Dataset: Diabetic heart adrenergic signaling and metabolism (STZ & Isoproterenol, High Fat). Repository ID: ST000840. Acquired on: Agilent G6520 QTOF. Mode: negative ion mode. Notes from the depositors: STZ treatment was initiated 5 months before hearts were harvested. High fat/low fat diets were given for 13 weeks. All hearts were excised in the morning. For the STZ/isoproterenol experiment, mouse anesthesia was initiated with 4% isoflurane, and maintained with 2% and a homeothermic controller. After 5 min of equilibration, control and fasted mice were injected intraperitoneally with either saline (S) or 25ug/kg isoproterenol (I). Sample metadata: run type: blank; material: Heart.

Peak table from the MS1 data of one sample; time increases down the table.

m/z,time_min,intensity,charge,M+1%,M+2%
263.117,5.60,4.2e3,-,-,-
528.214,5.60,2.8e3,1,44,96
71.045,5.62,3.8e3,-,-,-
756.521,5.62,2.6e3,1,53,-
698.466,5.62,2.5e3,-,-,-
869.559,5.62,2.3e3,1,51,-
697.455,5.64,3.2e3,-,-,-
999.887,5.64,2.4e3,-,-,-
136.872,5.64,2.1e3,-,-,-
102.053,5.64,1.7e3,-,-,-
600.207,5.64,1.5e3,-,-,-
133.044,5.65,6.0e3,-,-,-
333.192,5.65,5.7e3,1,25,-
138.867,5.65,2.9e3,-,-,-
1001.884,5.65,2.7e3,1,25,-
220.109,5.65,1.6e3,-,-,-
121.022,5.67,3.5e3,-,-,-
845.556,5.67,2.2e3,-,-,-
874.466,5.67,1.9e3,-,-,-
190.044,5.72,2.6e3,-,-,-
161.037,5.72,1.7e3,-,-,-
850.463,5.74,1.9e3,1,43,73
814.498,5.74,1.5e3,1,51,-
241.107,5.75,3.3e3,-,-,-
147.057,5.75,2.7e3,-,-,-
717.423,5.75,1.4e3,-,-,-
165.034,5.77,4.4e3,-,-,-
177.013,5.77,3.0e3,-,-,-
134.053,5.79,4.6e3,-,-,-
693.423,5.79,2.7e3,1,50,-
147.059,5.79,2.4e3,-,-,-
154.039,5.79,1.7e3,-,-,-
316.794,5.79,1.5e3,-,-,-
258.836,5.80,3.9e3,-,-,-
197.023,5.80,1.5e3,-,-,-
198.882,5.82,4.5e3,-,-,-
256.839,5.84,4.1e3,-,-,-
422.755,5.84,1.9e3,-,-,-
176.032,5.84,1.5e3,-,-,-
317.955,5.84,1.4e3,-,-,-
260.833,5.84,1.4e3,-,-,-
209.059,5.84,1.4e3,-,-,-
742.513,5.85,3.8e3,-,-,-
214.134,5.85,2.1e3,-,-,-
182.914,5.85,1.9e3,-,-,-
298.829,5.85,1.9e3,-,-,-
238.873,5.87,4.6e3,-,-,-
200.879,5.87,3.1e3,-,-,-
240.870,5.87,2.9e3,-,-,-
402.793,5.87,2.4e3,-,-,-
420.757,5.87,1.8e3,-,-,-
268.911,5.87,1.5e3,-,-,-
172.005,5.89,2.5e3,-,-,-
180.917,5.90,4.9e3,-,-,-
248.883,5.90,4.0e3,-,-,-
306.840,5.90,4.0e3,-,-,-
346.832,5.90,2.7e3,-,-,-
196.049,5.90,2.5e3,-,-,-
162.951,5.90,2.2e3,-,-,-
526.721,5.90,2.0e3,-,-,-
922.558,5.90,1.9e3,-,-,-
296.830,5.90,1.9e3,-,-,-
394.835,5.90,1.8e3,-,-,-
344.835,5.92,4.1e3,-,-,-
450.797,5.92,3.7e3,-,-,-
753.442,5.92,3.2e3,1,47,-
468.762,5.92,3.0e3,-,-,-
362.800,5.92,2.8e3,-,-,-
130.077,5.92,2.7e3,-,-,-
404.789,5.92,2.6e3,-,-,-
288.875,5.92,2.4e3,-,-,-
365.957,5.92,2.2e3,-,-,-
299.967,5.92,2.1e3,-,-,-
233.987,5.92,1.9e3,-,-,-
285.079,5.92,1.8e3,-,-,-
480.712,5.92,1.4e3,-,-,-
410.805,5.94,5.2e3,-,-,-
392.840,5.94,4.7e3,-,-,-
259.996,5.94,3.1e3,-,-,-
354.844,5.94,2.8e3,-,-,-
307.998,5.94,2.7e3,-,-,-
405.937,5.94,1.6e3,-,-,-
315.985,5.94,1.4e3,-,-,-
304.843,5.95,6.1e3,-,-,-
458.809,5.95,5.1e3,-,-,-
334.881,5.95,3.9e3,-,-,-
412.801,5.95,3.6e3,-,-,-
470.759,5.95,3.3e3,-,-,-
462.746,5.95,1.9e3,-,-,-
299.972,5.95,1.7e3,-,-,-
163.032,5.95,1.5e3,-,-,-
632.678,5.95,1.4e3,-,-,-
347.992,5.95,1.4e3,-,-,-
520.710,5.95,1.4e3,-,-,-
498.801,5.97,3.7e3,-,-,-
564.771,5.97,3.2e3,-,-,-
238.015,5.97,3.1e3,-,-,-
622.730,5.97,3.0e3,-,-,-
612.777,5.97,2.8e3,-,-,-
452.794,5.97,2.6e3,-,-,-
